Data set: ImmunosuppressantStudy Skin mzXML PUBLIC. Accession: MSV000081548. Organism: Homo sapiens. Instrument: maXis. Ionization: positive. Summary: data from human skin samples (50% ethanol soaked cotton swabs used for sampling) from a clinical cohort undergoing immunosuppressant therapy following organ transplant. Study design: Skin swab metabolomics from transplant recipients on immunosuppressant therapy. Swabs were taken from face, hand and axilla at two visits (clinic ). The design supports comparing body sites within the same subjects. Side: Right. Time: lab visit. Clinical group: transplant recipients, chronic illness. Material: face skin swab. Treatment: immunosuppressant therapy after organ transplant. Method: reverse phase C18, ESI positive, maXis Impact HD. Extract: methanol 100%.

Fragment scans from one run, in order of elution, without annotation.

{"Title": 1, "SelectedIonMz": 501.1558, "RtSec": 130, "mz": [501.157, 487.104, 417.031, 396.017, 365.146, 358.140, 317.087, 285.169, 283.155, 283.112, 281.136, 274.091, 268.949, 268.123, 268.064, 267.159, 266.147, 265.099, 264.127, 257.063, 251.122, 241.138, 236.114, 233.094, 224.065, 215.080, 215.057, 188.090, 186.088, 184.073, 181.053, 171.033, 156.016, 153.019, 137.060, 111.049], "intensity": [9999, 622, 602, 723, 602, 723, 783, 683, 1988, 763, 1185, 602, 702, 783, 783, 823, 622, 622, 702, 602, 723, 522, 723, 622, 643, 663, 663, 663, 964, 1144, 2008, 582, 1044, 602, 1104, 803]}

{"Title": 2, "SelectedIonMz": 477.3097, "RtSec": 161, "mz": [461.284, 459.280, 415.244, 395.099, 322.957, 307.112, 291.092, 267.158, 265.141, 261.129, 249.103, 242.091, 241.150, 237.116, 235.092, 231.102, 226.088, 221.056, 215.072, 209.106, 203.009, 195.028, 177.112, 175.092, 167.067, 158.988, 157.126, 151.038, 137.060, 134.090, 133.084, 120.076, 115.076, 108.085, 90.065, 89.058], "intensity": [2439, 5244, 1708, 1830, 1889, 2073, 1830, 6464, 2988, 1889, 2378, 1889, 2317, 2195, 2134, 1708, 1830, 1830, 2012, 2256, 1950, 1889, 1647, 2073, 1950, 1647, 2134, 1950, 1769, 3476, 9999, 1950, 2012, 1950, 1889, 8046]}

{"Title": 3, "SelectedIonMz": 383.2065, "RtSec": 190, "mz": [383.204, 381.224, 381.187, 369.214, 367.089, 364.252, 363.190, 338.144, 275.170, 269.125, 248.117, 232.138, 205.130, 202.110, 199.793, 196.133, 196.069, 184.152, 183.149, 183.076, 182.829, 181.128, 179.108, 175.030, 157.142, 156.138, 155.108, 155.090, 153.093, 151.035, 149.091, 123.045, 121.065, 110.986, 99.041, 57.073], "intensity": [885, 651, 552, 378, 257, 257, 287, 257, 280, 303, 265, 363, 673, 272, 265, 355, 280, 1407, 9999, 401, 250, 257, 257, 250, 976, 8481, 393, 265, 280, 265, 295, 461, 492, 295, 295, 265]}

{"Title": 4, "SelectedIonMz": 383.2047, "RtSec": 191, "mz": [383.206, 381.226, 381.192, 365.197, 311.145, 309.165, 254.129, 207.104, 205.133, 199.151, 199.084, 198.032, 195.111, 184.150, 183.149, 183.066, 181.097, 175.080, 174.101, 171.115, 170.060, 167.066, 165.087, 163.118, 157.141, 157.101, 156.138, 151.040, 145.105, 139.074, 135.080, 119.084, 105.074, 99.083, 93.032, 78.034], "intensity": [803, 897, 1258, 790, 468, 643, 495, 428, 1272, 923, 468, 428, 509, 1405, 9999, 549, 495, 428, 468, 428, 522, 616, 495, 468, 790, 843, 6425, 468, 1031, 790, 428, 455, 415, 482, 442, 442]}

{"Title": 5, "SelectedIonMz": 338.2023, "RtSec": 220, "mz": [338.201, 336.186, 321.024, 272.080, 267.065, 251.066, 231.059, 216.042, 213.082, 205.125, 187.095, 183.089, 168.115, 164.073, 161.059, 159.120, 156.964, 153.004, 151.074, 149.086, 143.086, 141.056, 137.056, 133.101, 131.049, 129.069, 127.114, 125.102, 125.058, 119.083, 109.060, 107.083, 107.042, 99.082, 97.029, 85.029], "intensity": [9999, 3157, 3157, 3683, 3263, 3367, 3263, 3367, 4000, 3263, 4316, 3683, 3893, 4630, 4316, 3367, 3790, 3367, 3157, 3263, 3157, 3367, 2736, 3263, 3157, 3263, 3683, 4000, 3157, 4630, 3683, 3263, 3790, 3579, 5263, 4103]}

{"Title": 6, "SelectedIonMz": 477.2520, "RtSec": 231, "mz": [475.270, 461.250, 459.272, 459.225, 422.232, 403.208, 323.179, 305.102, 304.206, 291.168, 263.123, 252.165, 251.161, 251.129, 250.151, 249.149, 247.129, 245.147, 233.162, 227.128, 218.182, 217.142, 207.090, 193.089, 177.097, 169.085, 157.105, 155.083, 141.090, 137.099, 123.085, 119.084, 117.033, 109.100, 109.067, 97.062], "intensity": [814, 754, 873, 655, 754, 1150, 655, 1329, 674, 754, 714, 1587, 9999, 1031, 912, 1369, 695, 833, 1052, 774, 674, 655, 674, 655, 774, 1012, 933, 674, 793, 893, 754, 1091, 774, 853, 774, 833]}

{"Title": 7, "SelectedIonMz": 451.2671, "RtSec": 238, "mz": [451.266, 449.251, 449.214, 433.251, 432.256, 393.225, 377.187, 375.213, 352.188, 336.183, 335.183, 333.163, 293.168, 275.149, 267.121, 265.139, 261.147, 259.131, 251.164, 251.128, 249.146, 231.116, 225.997, 217.143, 206.053, 201.064, 193.086, 191.100, 177.086, 163.075, 137.060, 135.083, 125.122, 125.096, 125.059, 95.086], "intensity": [9999, 1913, 1139, 556, 611, 1153, 516, 583, 543, 583, 3188, 719, 705, 705, 814, 882, 732, 529, 882, 624, 570, 516, 516, 611, 556, 597, 556, 705, 868, 787, 597, 516, 529, 950, 583, 502]}

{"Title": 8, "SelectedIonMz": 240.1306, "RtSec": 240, "mz": [193.125, 186.026, 170.791, 165.090, 165.047, 164.081, 163.075, 153.083, 150.060, 138.059, 115.048, 109.102, 109.062, 106.037, 105.033, 95.052, 77.039, 72.003], "intensity": [494, 525, 525, 509, 509, 447, 1728, 509, 494, 555, 463, 494, 710, 633, 9999, 725, 1173, 571]}

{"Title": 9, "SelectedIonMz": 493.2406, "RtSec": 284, "mz": [493.240, 491.300, 465.243, 462.259, 445.270, 350.199, 338.708, 319.189, 317.143, 309.255, 307.186, 305.135, 301.098, 295.138, 267.158, 264.147, 249.106, 248.136, 245.142, 239.018, 220.104, 211.090, 209.149, 209.118, 200.155, 198.121, 197.047, 195.139, 188.115, 184.135, 159.117, 156.069, 147.048, 145.102, 127.069, 119.088], "intensity": [9999, 2298, 528, 414, 427, 414, 490, 528, 427, 402, 427, 414, 414, 402, 465, 427, 528, 440, 490, 465, 414, 414, 515, 427, 389, 465, 402, 503, 414, 452, 628, 490, 389, 490, 452, 389]}

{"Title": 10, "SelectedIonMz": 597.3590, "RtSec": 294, "mz": [597.360, 595.344, 595.286, 579.351, 437.253, 423.193, 421.213, 411.214, 409.184, 407.242, 401.199, 393.182, 379.218, 354.198, 336.188, 317.166, 301.184, 293.175, 265.138, 259.051, 254.126, 251.129, 227.234, 227.132, 213.166, 211.092, 199.118, 197.142, 197.081, 184.070, 177.091, 175.100, 149.130, 149.096, 139.076, 109.064], "intensity": [9999, 3435, 1327, 986, 952, 1088, 799, 680, 731, 680, 901, 697, 1344, 646, 646, 867, 918, 936, 731, 646, 731, 816, 663, 1157, 629, 936, 697, 629, 918, 697, 1071, 663, 680, 663, 714, 697]}

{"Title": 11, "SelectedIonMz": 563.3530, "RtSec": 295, "mz": [563.357, 561.339, 560.343, 546.350, 545.333, 447.266, 421.257, 415.229, 404.247, 383.296, 281.198, 273.142, 251.119, 249.111, 245.142, 245.062, 235.151, 228.132, 227.128, 223.172, 222.156, 221.100, 209.152, 209.114, 191.152, 189.115, 171.106, 153.092, 137.060, 135.072, 134.109, 125.093, 123.115, 123.083, 121.062, 109.064], "intensity": [9999, 5600, 1028, 941, 1313, 1488, 962, 875, 941, 2057, 831, 1094, 831, 1072, 788, 831, 809, 809, 1334, 853, 809, 809, 962, 1006, 962, 1991, 962, 1706, 962, 875, 1772, 1860, 788, 1182, 1160, 1072]}

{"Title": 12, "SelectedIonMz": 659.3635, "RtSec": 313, "mz": [641.358, 624.345, 623.338, 609.359, 471.254, 453.247, 415.233, 413.206, 398.228, 397.218, 383.151, 379.217, 361.204, 353.130, 249.178, 245.138, 228.128, 227.204, 227.128, 191.104, 189.113, 181.122, 173.095, 171.099, 169.121, 163.111, 149.097, 148.988, 147.115, 141.089, 135.117, 125.098, 121.097, 109.099, 109.070, 107.088], "intensity": [970, 892, 954, 908, 1957, 2049, 845, 720, 767, 2081, 767, 1424, 829, 1267, 939, 1799, 1221, 704, 9999, 688, 2049, 1189, 688, 1330, 861, 876, 688, 970, 1080, 876, 814, 1095, 720, 829, 798, 704]}

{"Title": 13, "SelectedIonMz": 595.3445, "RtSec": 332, "mz": [595.345, 593.331, 592.343, 479.222, 441.204, 436.244, 435.240, 409.219, 408.245, 407.241, 395.210, 385.258, 359.204, 351.217, 291.191, 283.055, 275.126, 251.129, 227.128, 214.144, 211.095, 209.119, 207.099, 187.079, 185.127, 181.124, 179.106, 159.097, 155.114, 145.101, 144.076, 125.097, 121.057, 109.067, 108.021, 97.064], "intensity": [9999, 813, 1846, 1099, 1099, 813, 1714, 1867, 2241, 2636, 813, 1252, 857, 1604, 813, 813, 1472, 1011, 1362, 791, 1120, 1999, 989, 879, 901, 857, 945, 945, 791, 1889, 791, 1802, 835, 835, 945, 879]}

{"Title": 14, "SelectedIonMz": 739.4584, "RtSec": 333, "mz": [739.460, 737.438, 736.462, 699.245, 597.288, 581.337, 579.349, 551.348, 549.301, 535.317, 509.211, 449.255, 423.223, 409.224, 369.283, 354.226, 353.232, 351.212, 341.125, 305.210, 293.207, 277.177, 276.180, 249.116, 227.129, 223.092, 221.157, 207.101, 189.113, 184.074, 175.116, 133.099, 127.078, 125.101, 109.065, 107.087], "intensity": [9999, 3000, 792, 917, 937, 833, 1562, 937, 1708, 854, 937, 875, 1250, 1229, 792, 937, 958, 1166, 812, 854, 1188, 1000, 854, 875, 1374, 979, 979, 917, 1562, 1250, 854, 1229, 1250, 1166, 937, 1792]}

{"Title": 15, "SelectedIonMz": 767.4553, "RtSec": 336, "mz": [767.456, 765.443, 764.467, 764.422, 609.330, 581.362, 580.349, 579.350, 577.341, 561.326, 523.339, 511.344, 480.286, 463.245, 437.216, 417.237, 415.228, 410.260, 401.686, 381.285, 353.229, 353.189, 352.218, 314.224, 291.193, 290.176, 249.179, 245.134, 227.130, 208.100, 196.086, 189.113, 184.076, 183.226, 177.127, 64.025], "intensity": [9999, 1572, 413, 551, 634, 395, 901, 1323, 478, 368, 349, 469, 368, 359, 919, 368, 413, 377, 340, 386, 754, 423, 423, 340, 377, 349, 386, 689, 1250, 368, 386, 450, 478, 340, 331, 359]}

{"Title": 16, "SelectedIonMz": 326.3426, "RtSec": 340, "mz": [326.342, 324.219, 293.211, 263.070, 245.073, 238.138, 231.216, 223.113, 205.131, 191.104, 177.078, 163.070, 151.114, 147.084, 139.051, 125.026, 121.061, 119.085, 111.045, 109.098, 97.066], "intensity": [9999, 680, 448, 464, 386, 479, 464, 525, 464, 479, 525, 525, 464, 618, 541, 448, 495, 973, 495, 618, 510]}

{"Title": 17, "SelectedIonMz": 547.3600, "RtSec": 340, "mz": [547.360, 545.343, 491.334, 445.262, 441.291, 433.296, 433.253, 393.166, 390.214, 387.243, 317.174, 315.188, 293.176, 267.192, 263.162, 255.219, 245.136, 237.114, 235.133, 219.177, 211.008, 209.128, 191.088, 189.110, 187.150, 175.146, 159.114, 157.086, 153.130, 138.064, 111.080, 109.101, 99.078, 99.044, 96.058, 95.051], "intensity": [9999, 4333, 1063, 1008, 1008, 1144, 1199, 954, 926, 954, 1553, 1417, 1035, 981, 1035, 1035, 1008, 1063, 1199, 926, 981, 1144, 1035, 1090, 981, 981, 1008, 981, 926, 1144, 1444, 1063, 1035, 1008, 981, 1581]}

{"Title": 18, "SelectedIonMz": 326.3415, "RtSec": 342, "mz": [326.342, 283.075, 275.190, 273.103, 251.091, 240.143, 231.135, 228.102, 191.110, 163.113, 152.044, 151.110, 151.072, 147.118, 139.072, 137.109, 127.119, 109.100, 107.089, 99.080, 95.088, 93.070, 81.071], "intensity": [9999, 395, 575, 646, 1149, 575, 557, 646, 575, 395, 521, 575, 592, 557, 592, 610, 557, 862, 413, 664, 467, 736, 575]}

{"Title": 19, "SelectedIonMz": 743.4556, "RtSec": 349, "mz": [740.451, 701.459, 569.327, 537.344, 535.319, 519.331, 470.301, 445.292, 443.207, 438.264, 437.248, 435.231, 421.258, 419.242, 415.233, 399.238, 397.223, 294.223, 293.212, 291.196, 276.203, 275.200, 245.140, 235.130, 228.132, 227.127, 211.131, 189.112, 184.076, 171.102, 155.106, 153.090, 145.103, 126.102, 125.095, 107.083], "intensity": [1410, 1119, 1186, 1252, 1141, 1499, 1477, 1163, 1096, 1119, 1991, 1029, 1141, 1432, 1566, 3020, 1633, 1297, 2954, 1633, 1677, 3423, 1521, 1029, 1633, 9999, 1276, 2998, 1029, 1521, 1297, 1588, 1297, 1141, 1969, 1163]}

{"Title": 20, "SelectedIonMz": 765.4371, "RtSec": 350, "mz": [765.438, 763.426, 748.463, 649.423, 579.336, 578.337, 577.329, 569.336, 563.363, 533.198, 453.185, 437.223, 415.232, 399.236, 398.219, 352.244, 351.219, 295.233, 285.166, 265.141, 237.113, 228.128, 227.165, 227.127, 222.147, 213.108, 211.091, 185.119, 183.100, 155.106, 149.096, 141.094, 137.095, 134.087, 125.097, 123.078], "intensity": [9999, 1998, 480, 435, 480, 446, 1595, 669, 457, 402, 413, 1250, 680, 513, 513, 480, 692, 502, 591, 792, 424, 580, 491, 859, 457, 580, 469, 435, 502, 413, 603, 603, 480, 424, 726, 435]}

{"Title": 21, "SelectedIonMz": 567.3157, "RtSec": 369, "mz": [567.315, 565.371, 487.366, 479.248, 450.247, 439.233, 423.202, 393.230, 379.209, 377.193, 371.242, 367.212, 323.218, 307.189, 277.152, 265.073, 247.137, 239.083, 237.116, 234.107, 231.050, 227.127, 219.133, 211.091, 207.170, 193.123, 189.113, 167.072, 139.112, 139.072, 127.115, 109.102, 109.069, 105.071, 99.068, 95.083], "intensity": [9999, 1708, 1409, 894, 1437, 1219, 1788, 2385, 1193, 922, 1084, 1409, 894, 1003, 1057, 1003, 975, 894, 867, 948, 867, 2357, 1030, 1599, 867, 2059, 894, 894, 1111, 1084, 975, 1788, 1138, 948, 1111, 922]}

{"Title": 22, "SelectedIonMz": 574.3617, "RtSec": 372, "mz": [572.324, 559.330, 539.321, 505.431, 485.195, 414.218, 413.212, 387.216, 371.238, 370.237, 369.229, 347.183, 332.188, 331.187, 311.258, 289.172, 279.165, 247.165, 245.141, 227.130, 209.117, 193.119, 189.110, 179.130, 179.104, 173.099, 171.107, 169.086, 163.112, 153.090, 152.112, 149.023, 126.095, 125.097, 123.083, 93.069], "intensity": [1783, 2170, 1860, 1511, 1473, 1744, 2403, 2597, 2209, 1511, 2519, 1473, 1550, 2751, 2170, 1511, 1511, 1899, 2209, 9999, 1938, 1511, 4148, 1473, 1473, 1511, 2480, 2131, 2015, 1473, 1550, 2015, 1705, 2209, 4030, 2093]}

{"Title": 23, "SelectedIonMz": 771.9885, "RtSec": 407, "mz": [769.482, 677.483, 676.452, 675.463, 569.310, 543.385, 525.290, 481.259, 463.259, 437.236, 419.227, 375.198, 371.311, 349.183, 327.192, 311.289, 305.151, 287.145, 285.268, 284.266, 283.263, 283.172, 245.134, 243.119, 239.243, 227.127, 221.141, 201.159, 201.126, 177.113, 139.078, 133.087, 113.057, 109.103, 95.085, 89.059], "intensity": [319, 566, 283, 398, 289, 343, 500, 470, 331, 813, 307, 343, 307, 307, 385, 428, 337, 404, 771, 3908, 9999, 536, 349, 337, 343, 777, 289, 319, 325, 620, 295, 1223, 301, 331, 337, 283]}

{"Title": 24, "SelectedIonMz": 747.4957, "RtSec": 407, "mz": [745.414, 675.444, 621.319, 558.315, 557.311, 525.285, 482.264, 443.270, 437.231, 423.223, 415.250, 415.222, 349.183, 331.186, 285.270, 284.265, 283.263, 283.176, 269.135, 261.130, 245.133, 243.120, 239.234, 227.128, 221.140, 195.119, 189.117, 183.214, 177.113, 155.071, 137.092, 133.084, 131.069, 115.076, 111.046, 109.099], "intensity": [2556, 416, 388, 366, 632, 395, 560, 409, 359, 359, 381, 381, 424, 610, 538, 2671, 9999, 689, 416, 574, 517, 581, 359, 704, 474, 416, 388, 438, 926, 847, 474, 632, 431, 452, 352, 424]}

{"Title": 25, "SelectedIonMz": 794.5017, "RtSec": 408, "mz": [792.499, 791.481, 785.464, 759.461, 675.466, 587.417, 543.388, 525.287, 481.261, 437.241, 419.221, 415.263, 349.184, 331.174, 329.159, 305.157, 287.150, 285.270, 284.266, 284.184, 283.263, 261.131, 239.229, 221.137, 217.107, 195.119, 190.122, 177.111, 175.095, 151.099, 133.086, 131.070, 113.061, 95.048, 89.060, 87.045], "intensity": [242, 258, 300, 248, 300, 263, 248, 364, 327, 464, 311, 469, 248, 279, 369, 501, 327, 374, 2267, 227, 9999, 443, 353, 364, 253, 253, 237, 785, 285, 332, 1181, 453, 427, 316, 527, 496]}

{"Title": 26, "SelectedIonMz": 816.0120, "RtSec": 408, "mz": [775.440, 741.377, 725.419, 587.410, 544.383, 521.335, 501.288, 481.265, 437.234, 401.220, 393.212, 349.186, 327.204, 305.157, 291.180, 287.151, 285.272, 284.267, 283.263, 261.132, 255.235, 245.138, 239.152, 225.111, 221.121, 203.142, 179.101, 178.119, 177.112, 175.096, 167.108, 133.085, 131.069, 111.046, 95.083, 89.062], "intensity": [383, 320, 327, 404, 334, 327, 369, 746, 801, 334, 509, 467, 369, 641, 327, 314, 683, 2495, 9999, 432, 425, 397, 320, 314, 425, 355, 327, 390, 1059, 362, 362, 1415, 606, 446, 355, 327]}

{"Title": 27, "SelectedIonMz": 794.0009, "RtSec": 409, "mz": [792.485, 791.528, 791.477, 769.426, 750.442, 675.470, 657.459, 543.385, 525.289, 503.310, 481.270, 419.230, 349.182, 337.207, 328.372, 311.296, 305.156, 287.149, 285.272, 284.266, 283.263, 283.174, 271.082, 239.144, 227.128, 219.119, 199.096, 177.111, 155.070, 138.057, 137.060, 134.090, 133.086, 131.068, 117.090, 89.060], "intensity": [395, 447, 602, 285, 291, 440, 447, 356, 376, 285, 518, 518, 382, 317, 285, 382, 589, 337, 635, 1767, 9999, 298, 278, 356, 615, 330, 350, 1062, 278, 278, 272, 382, 1295, 414, 343, 693]}

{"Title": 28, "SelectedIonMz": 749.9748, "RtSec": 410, "mz": [748.434, 747.452, 746.410, 675.452, 631.422, 609.316, 587.387, 558.324, 543.388, 499.369, 481.257, 437.238, 433.220, 419.232, 393.204, 375.203, 365.198, 311.300, 288.155, 287.149, 285.278, 284.265, 283.263, 261.130, 244.121, 243.122, 227.130, 195.129, 193.124, 189.109, 184.076, 177.111, 175.102, 133.085, 125.095, 89.057], "intensity": [435, 785, 282, 277, 356, 412, 265, 305, 322, 345, 333, 598, 265, 277, 768, 260, 260, 271, 384, 316, 345, 2326, 9999, 345, 265, 485, 322, 277, 345, 339, 260, 779, 390, 1124, 265, 378]}

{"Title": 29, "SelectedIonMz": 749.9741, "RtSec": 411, "mz": [747.472, 632.442, 631.446, 569.318, 551.307, 511.352, 507.277, 481.256, 461.248, 437.233, 415.231, 375.207, 349.183, 333.178, 327.288, 327.196, 311.292, 305.157, 286.189, 285.267, 284.264, 283.263, 251.126, 245.120, 243.119, 240.241, 227.129, 211.091, 189.109, 184.072, 177.114, 173.078, 155.067, 133.086, 111.045, 81.069], "intensity": [616, 252, 299, 346, 317, 258, 293, 258, 311, 780, 287, 293, 668, 264, 287, 287, 410, 299, 287, 364, 2328, 9999, 328, 317, 364, 270, 305, 469, 328, 270, 616, 399, 270, 410, 598, 352]}

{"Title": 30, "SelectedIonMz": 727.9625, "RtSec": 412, "mz": [726.434, 725.458, 724.472, 724.420, 675.451, 633.456, 543.395, 477.229, 437.203, 415.251, 397.227, 393.209, 369.142, 361.332, 349.185, 311.295, 305.157, 287.156, 285.272, 284.267, 283.264, 283.129, 245.134, 243.122, 239.236, 227.128, 213.128, 195.120, 165.093, 156.109, 155.072, 151.114, 149.095, 138.064, 133.084, 109.104], "intensity": [676, 580, 485, 409, 485, 970, 495, 561, 438, 399, 438, 371, 371, 438, 514, 647, 542, 476, 799, 2693, 9999, 362, 609, 495, 495, 828, 609, 695, 362, 371, 609, 457, 485, 371, 599, 390]}

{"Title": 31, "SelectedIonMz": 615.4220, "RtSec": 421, "mz": [615.422, 613.422, 597.235, 571.413, 481.281, 463.295, 319.227, 319.188, 317.172, 311.295, 293.134, 293.086, 245.154, 241.114, 239.136, 237.165, 235.157, 227.130, 185.079, 181.128, 177.168, 177.065, 175.149, 171.106, 151.072, 149.186, 149.097, 145.095, 135.116, 134.105, 131.086, 127.108, 121.105, 113.095, 111.078, 82.071], "intensity": [9999, 1078, 627, 666, 647, 765, 627, 902, 726, 726, 804, 706, 608, 608, 706, 726, 647, 1510, 666, 941, 608, 647, 843, 608, 627, 647, 823, 706, 608, 706, 627, 686, 1059, 666, 647, 627]}

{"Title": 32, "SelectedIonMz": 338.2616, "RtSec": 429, "mz": [338.266, 336.254, 306.210, 279.115, 273.132, 268.306, 226.133, 225.131, 224.254, 224.176, 224.129, 209.105, 209.079, 196.094, 195.088, 194.080, 182.116, 165.087, 164.035, 154.083, 152.108, 151.099, 150.119, 150.091, 137.096, 136.111, 123.077, 110.098, 110.058, 109.100, 91.053], "intensity": [214, 2580, 174, 101, 104, 110, 315, 1698, 104, 266, 9999, 303, 107, 132, 1407, 132, 141, 107, 104, 177, 251, 110, 107, 300, 168, 141, 113, 413, 104, 486, 132]}

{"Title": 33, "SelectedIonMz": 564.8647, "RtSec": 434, "mz": [563.357, 469.365, 393.208, 375.204, 349.294, 328.203, 319.228, 311.299, 311.279, 310.308, 301.066, 285.273, 284.268, 283.263, 283.216, 281.128, 265.142, 263.180, 207.098, 201.166, 197.100, 191.180, 177.111, 173.099, 149.997, 137.139, 133.086, 125.091, 123.116, 122.104, 113.060, 95.087, 83.106], "intensity": [604, 367, 324, 341, 315, 289, 324, 612, 350, 359, 359, 455, 1697, 9999, 455, 297, 324, 324, 315, 359, 350, 306, 761, 297, 306, 376, 709, 297, 297, 394, 455, 542, 306]}

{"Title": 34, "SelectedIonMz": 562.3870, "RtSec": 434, "mz": [562.385, 559.367, 547.269, 505.292, 481.252, 457.374, 391.194, 349.184, 343.254, 303.143, 295.257, 287.146, 285.268, 284.267, 283.264, 265.171, 249.108, 220.033, 203.182, 199.151, 199.095, 192.182, 189.157, 188.142, 185.825, 177.168, 173.132, 153.135, 153.056, 150.832, 119.101, 99.043, 97.101, 96.089, 91.058], "intensity": [408, 500, 387, 336, 357, 336, 377, 367, 387, 418, 336, 387, 479, 1692, 9999, 408, 387, 347, 479, 377, 326, 326, 571, 398, 347, 500, 367, 357, 326, 347, 336, 663, 336, 347, 336]}

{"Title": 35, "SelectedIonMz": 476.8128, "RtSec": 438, "mz": [413.334, 363.169, 347.182, 317.206, 309.125, 307.111, 286.246, 284.271, 283.265, 283.232, 283.138, 282.184, 251.049, 239.234, 237.131, 233.231, 213.110, 207.095, 203.108, 200.125, 191.074, 185.131, 169.098, 161.135, 149.091, 137.123, 125.096, 111.124, 111.103, 107.087, 89.059, 87.039, 83.051], "intensity": [879, 577, 577, 879, 824, 879, 824, 1758, 9999, 824, 742, 879, 1153, 687, 851, 879, 824, 989, 989, 824, 824, 879, 824, 879, 1016, 687, 632, 906, 1016, 879, 1593, 824, 659]}

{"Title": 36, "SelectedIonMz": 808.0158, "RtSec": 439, "mz": [805.519, 804.507, 803.510, 741.386, 613.346, 571.411, 569.352, 525.284, 507.273, 481.260, 439.235, 419.231, 394.206, 393.208, 349.184, 313.303, 312.360, 312.298, 311.294, 295.222, 268.264, 243.121, 221.139, 217.107, 211.101, 201.111, 184.073, 177.113, 175.099, 173.079, 155.072, 133.085, 131.070, 117.091, 95.052, 89.058], "intensity": [1554, 1008, 289, 301, 306, 289, 301, 518, 340, 456, 284, 406, 406, 596, 863, 367, 317, 1732, 9999, 278, 301, 345, 278, 278, 328, 295, 512, 646, 323, 312, 401, 1826, 284, 367, 507, 406]}

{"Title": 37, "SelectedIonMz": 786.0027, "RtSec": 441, "mz": [783.509, 744.943, 697.378, 659.461, 616.454, 525.291, 453.341, 437.232, 401.162, 393.204, 375.206, 327.204, 316.688, 313.166, 312.296, 311.294, 305.156, 287.147, 284.271, 283.263, 269.140, 267.262, 243.121, 227.128, 221.138, 217.107, 195.122, 187.130, 184.076, 177.111, 175.153, 134.089, 133.086, 109.101, 95.050, 89.058], "intensity": [323, 253, 248, 307, 312, 345, 399, 404, 253, 458, 646, 296, 269, 275, 2939, 9999, 463, 442, 355, 587, 264, 312, 264, 608, 399, 285, 242, 280, 264, 458, 242, 382, 630, 318, 377, 237]}

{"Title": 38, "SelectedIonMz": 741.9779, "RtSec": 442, "mz": [597.326, 525.284, 507.271, 482.262, 481.262, 463.248, 437.236, 419.224, 415.245, 412.251, 376.207, 349.189, 331.178, 327.207, 313.301, 312.297, 311.295, 305.157, 287.149, 267.270, 243.120, 239.146, 217.105, 189.115, 177.107, 173.115, 173.075, 163.108, 149.132, 140.071, 139.072, 133.084, 95.086, 95.049, 89.059, 87.042], "intensity": [324, 486, 298, 298, 532, 350, 441, 435, 383, 298, 324, 279, 324, 285, 635, 1893, 9999, 746, 551, 331, 350, 285, 292, 350, 395, 344, 285, 337, 350, 370, 331, 1141, 590, 739, 473, 285]}

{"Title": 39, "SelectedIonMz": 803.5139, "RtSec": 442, "mz": [803.513, 801.532, 800.534, 767.990, 766.973, 766.469, 744.955, 705.504, 569.326, 533.356, 437.209, 435.229, 419.221, 397.267, 375.201, 327.284, 327.200, 313.296, 312.299, 311.295, 285.271, 284.266, 283.262, 244.123, 227.125, 219.120, 211.248, 197.046, 184.100, 177.111, 171.101, 133.087, 132.985, 119.083, 111.042, 89.069], "intensity": [9999, 1030, 831, 484, 558, 471, 546, 558, 571, 496, 620, 571, 484, 533, 558, 657, 595, 583, 1377, 7084, 1290, 1451, 8783, 459, 682, 459, 471, 459, 471, 1042, 620, 1761, 471, 633, 1030, 459]}

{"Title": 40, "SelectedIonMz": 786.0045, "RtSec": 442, "mz": [783.501, 713.436, 703.487, 662.469, 569.315, 525.303, 461.225, 437.232, 419.226, 393.210, 377.209, 331.170, 327.210, 314.269, 312.298, 311.294, 305.156, 284.267, 283.263, 283.152, 268.269, 265.168, 245.136, 243.124, 227.129, 221.125, 217.106, 184.073, 177.114, 175.105, 133.086, 131.070, 105.073, 97.100, 95.085, 89.058], "intensity": [376, 384, 400, 368, 695, 496, 431, 632, 496, 583, 520, 416, 583, 536, 3628, 9999, 400, 847, 1183, 727, 424, 360, 520, 632, 847, 608, 416, 712, 975, 488, 1151, 615, 456, 408, 671, 887]}
